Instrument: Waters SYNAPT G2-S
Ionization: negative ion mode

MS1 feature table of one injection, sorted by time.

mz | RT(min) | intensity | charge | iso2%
338.207 | 9.25 | 1.9e2 | - | -
427.235 | 9.27 | 5.2e2 | - | -
572.758 | 9.27 | 2.7e2 | - | -
393.170 | 9.27 | 2.1e2 | - | -
818.779 | 9.27 | 1.9e2 | - | -
389.159 | 9.27 | 1.7e2 | - | -
258.845 | 9.28 | 5.3e2 | - | -
461.128 | 9.28 | 4.7e2 | - | -
174.864 | 9.30 | 3.3e2 | - | -
241.180 | 9.30 | 2.9e2 | - | -
588.895 | 9.30 | 2.5e2 | - | -
319.194 | 9.30 | 2.5e2 | - | -
340.186 | 9.30 | 2.3e2 | - | -
216.888 | 9.30 | 2.2e2 | - | -
682.809 | 9.32 | 3.5e2 | - | -
327.216 | 9.32 | 2.2e2 | - | -
303.005 | 9.32 | 1.4e2 | - | -
365.139 | 9.34 | 3.5e2 | - | -
173.083 | 9.34 | 2.3e2 | - | -
308.098 | 9.36 | 3.5e2 | - | -
150.915 | 9.36 | 2.3e2 | - | -
381.231 | 9.38 | 6.4e2 | - | -
306.919 | 9.38 | 3.2e2 | - | -
266.854 | 9.38 | 2.6e2 | - | -
197.857 | 9.38 | 2.3e2 | - | -
101.934 | 9.38 | 1.8e2 | - | -
306.822 | 9.40 | 4.2e2 | - | -
268.869 | 9.42 | 6.6e2 | - | -
377.161 | 9.42 | 6.2e2 | - | -
238.836 | 9.42 | 5.1e2 | - | -
272.885 | 9.42 | 5.1e2 | - | -
449.090 | 9.42 | 4.4e2 | - | -
246.075 | 9.42 | 3.2e2 | - | -
157.012 | 9.42 | 2.3e2 | - | -
750.793 | 9.42 | 2.2e2 | - | -
289.619 | 9.43 | 7.0e2 | - | -
196.907 | 9.43 | 3.9e2 | - | -
640.746 | 9.43 | 1.8e2 | - | -
400.833 | 9.43 | 1.8e2 | - | -
118.933 | 9.45 | 4.9e2 | - | -
224.062 | 9.45 | 2.7e2 | - | -
208.074 | 9.45 | 2.3e2 | - | -
443.118 | 9.47 | 1.7e2 | - | -
266.848 | 9.47 | 1.7e2 | - | -
419.080 | 9.48 | 4.8e2 | - | -
389.196 | 9.48 | 2.8e2 | - | -
400.734 | 9.48 | 2.5e2 | - | -
201.849 | 9.48 | 2.0e2 | - | -
246.887 | 9.48 | 1.9e2 | - | -
347.151 | 9.50 | 6.3e2 | - | -
421.186 | 9.50 | 5.4e2 | - | -
288.113 | 9.50 | 3.8e2 | - | -
338.761 | 9.50 | 3.5e2 | - | -
520.910 | 9.50 | 3.0e2 | - | -
294.830 | 9.50 | 2.5e2 | - | -
536.804 | 9.50 | 1.6e2 | - | -
218.853 | 9.52 | 5.7e2 | - | -
344.157 | 9.52 | 3.1e2 | - | -
101.925 | 9.52 | 2.6e2 | - | -
330.585 | 9.52 | 2.3e2 | - | -
354.829 | 9.52 | 1.5e2 | - | -
340.203 | 9.55 | 3.7e2 | - | -
493.116 | 9.55 | 3.3e2 | - | -
416.087 | 9.55 | 3.0e2 | - | -
197.856 | 9.55 | 2.8e2 | - | -
255.880 | 9.55 | 2.5e2 | - | -
172.958 | 9.55 | 1.9e2 | - | -
456.086 | 9.56 | 2.1e2 | - | -
588.892 | 9.56 | 1.9e2 | - | -
291.163 | 9.58 | 2.2e2 | - | -
166.063 | 9.58 | 1.7e2 | - | -
136.892 | 9.58 | 1.7e2 | - | -
355.199 | 9.60 | 3.7e2 | - | -
465.211 | 9.60 | 3.5e2 | - | -
378.918 | 9.60 | 2.3e2 | - | -
498.292 | 9.60 | 2.2e2 | - | -
400.831 | 9.60 | 1.7e2 | - | -
196.870 | 9.62 | 2.1e2 | - | -
159.939 | 9.62 | 2.0e2 | - | -
411.144 | 9.62 | 1.8e2 | - | -
208.073 | 9.62 | 1.5e2 | - | -
442.254 | 9.63 | 5.9e2 | - | -
271.227 | 9.63 | 5.2e2 | - | -
196.025 | 9.63 | 4.9e2 | - | -
415.085 | 9.65 | 5.9e2 | - | -
371.186 | 9.65 | 4.2e2 | - | -
509.239 | 9.65 | 3.3e2 | - | -
344.875 | 9.65 | 2.2e2 | - | -
281.167 | 9.65 | 1.9e2 | - | -
480.278 | 9.65 | 1.6e2 | - | -
515.289 | 9.65 | 1.6e2 | - | -
377.235 | 9.65 | 1.3e2 | - | -
399.222 | 9.67 | 3.9e2 | - | -
305.205 | 9.67 | 1.9e2 | - | -
529.302 | 9.69 | 6.0e2 | - | -
214.859 | 9.69 | 5.7e2 | - | -
425.256 | 9.69 | 3.9e2 | - | -
222.841 | 9.69 | 3.2e2 | - | -
330.585 | 9.69 | 2.8e2 | - | -
278.168 | 9.69 | 2.2e2 | - | -
239.068 | 9.70 | 4.3e2 | - | -
511.107 | 9.70 | 2.2e2 | - | -
573.329 | 9.73 | 4.4e2 | - | -
299.222 | 9.73 | 4.0e2 | - | -
258.847 | 9.73 | 3.6e2 | - | -
204.903 | 9.73 | 2.3e2 | - | -
284.874 | 9.73 | 1.7e2 | - | -
333.128 | 9.75 | 2.6e2 | - | -
339.184 | 9.77 | 3.8e2 | - | -
469.282 | 9.77 | 3.2e2 | - | -
562.250 | 9.77 | 2.1e2 | - | -
374.170 | 9.77 | 1.6e2 | - | -
464.282 | 9.78 | 4.1e2 | - | -
346.814 | 9.78 | 3.3e2 | - | -
314.166 | 9.78 | 2.7e2 | - | -
305.197 | 9.78 | 2.5e2 | - | -
213.015 | 9.80 | 2.8e2 | - | -
411.093 | 9.80 | 2.7e2 | - | -
337.150 | 9.82 | 3.7e2 | - | -
200.852 | 9.82 | 3.6e2 | - | -
600.218 | 9.82 | 3.4e2 | - | -
352.225 | 9.82 | 2.4e2 | - | -
750.794 | 9.82 | 1.5e2 | - | -
335.188 | 9.83 | 6.5e2 | - | -
451.085 | 9.83 | 5.2e2 | - | -
306.822 | 9.83 | 2.4e2 | - | -
196.869 | 9.83 | 1.9e2 | - | -
513.309 | 9.83 | 1.9e2 | - | -
166.062 | 9.83 | 1.9e2 | - | -
455.183 | 9.85 | 5.7e2 | - | -
183.012 | 9.85 | 4.0e2 | - | -
383.212 | 9.85 | 2.7e2 | - | -
269.212 | 9.87 | 4.5e2 | - | -
457.183 | 9.87 | 3.4e2 | - | -
160.892 | 9.87 | 1.5e2 | - | -
419.209 | 9.87 | 1.4e2 | - | -
324.193 | 9.89 | 6.6e2 | - | -
323.169 | 9.89 | 3.0e2 | - | -
396.248 | 9.89 | 1.8e2 | - | -
100.926 | 9.91 | 5.0e2 | - | -
314.616 | 9.91 | 2.1e2 | - | -
159.939 | 9.91 | 1.8e2 | - | -
455.186 | 9.93 | 4.5e2 | - | -
330.585 | 9.93 | 2.6e2 | - | -
393.104 | 9.95 | 5.1e2 | - | -
282.123 | 9.95 | 4.4e2 | - | -
289.621 | 9.95 | 4.2e2 | - | -
351.137 | 9.95 | 3.3e2 | - | -
380.157 | 9.95 | 2.0e2 | - | -
391.177 | 9.95 | 1.6e2 | - | -
238.913 | 9.95 | 1.4e2 | - | -
250.840 | 9.95 | 1.4e2 | - | -
395.246 | 9.97 | 5.6e2 | - | -
258.843 | 9.97 | 2.8e2 | - | -
562.143 | 9.98 | 4.8e2 | 1 | -
400.829 | 9.98 | 2.0e2 | - | -
411.859 | 9.98 | 1.4e2 | - | -
435.203 | 10.00 | 3.5e2 | - | -
267.152 | 10.00 | 2.5e2 | - | -
586.231 | 10.00 | 1.7e2 | - | -
625.186 | 10.02 | 4.3e2 | - | -
539.156 | 10.02 | 3.1e2 | - | -
258.589 | 10.02 | 2.3e2 | - | -
429.152 | 10.02 | 2.0e2 | - | -
197.856 | 10.02 | 1.9e2 | - | -
101.924 | 10.02 | 1.6e2 | - | -
424.228 | 10.03 | 5.9e2 | - | -
557.199 | 10.03 | 5.3e2 | - | -
434.097 | 10.03 | 4.8e2 | - | -
289.618 | 10.03 | 4.2e2 | - | -
506.200 | 10.03 | 3.9e2 | - | -
497.139 | 10.03 | 3.4e2 | - | -
323.218 | 10.03 | 3.2e2 | - | -
482.293 | 10.03 | 2.4e2 | - | -
174.864 | 10.03 | 2.1e2 | - | -
456.191 | 10.03 | 1.6e2 | - | -
593.159 | 10.05 | 4.4e2 | - | -
263.130 | 10.05 | 4.1e2 | - | -
585.235 | 10.05 | 3.3e2 | - | -
296.178 | 10.05 | 2.9e2 | - | -
499.291 | 10.07 | 3.7e2 | - | -
439.271 | 10.07 | 3.7e2 | - | -
378.155 | 10.07 | 3.6e2 | - | -
479.183 | 10.07 | 3.6e2 | - | -
456.087 | 10.07 | 3.1e2 | - | -
355.246 | 10.07 | 2.8e2 | - | -
173.081 | 10.07 | 2.2e2 | - | -
200.857 | 10.07 | 1.9e2 | - | -
248.079 | 10.07 | 1.8e2 | - | -
138.911 | 10.10 | 2.6e2 | - | -
335.221 | 10.11 | 4.0e2 | - | -
159.940 | 10.11 | 2.6e2 | - | -
455.267 | 10.13 | 6.7e2 | - | -
521.150 | 10.13 | 6.1e2 | - | -
256.235 | 10.13 | 3.6e2 | - | -
144.924 | 10.13 | 3.2e2 | - | -
295.608 | 10.13 | 2.7e2 | - | -
338.759 | 10.13 | 2.2e2 | - | -
563.138 | 10.13 | 2.0e2 | - | -
165.979 | 10.13 | 1.7e2 | - | -
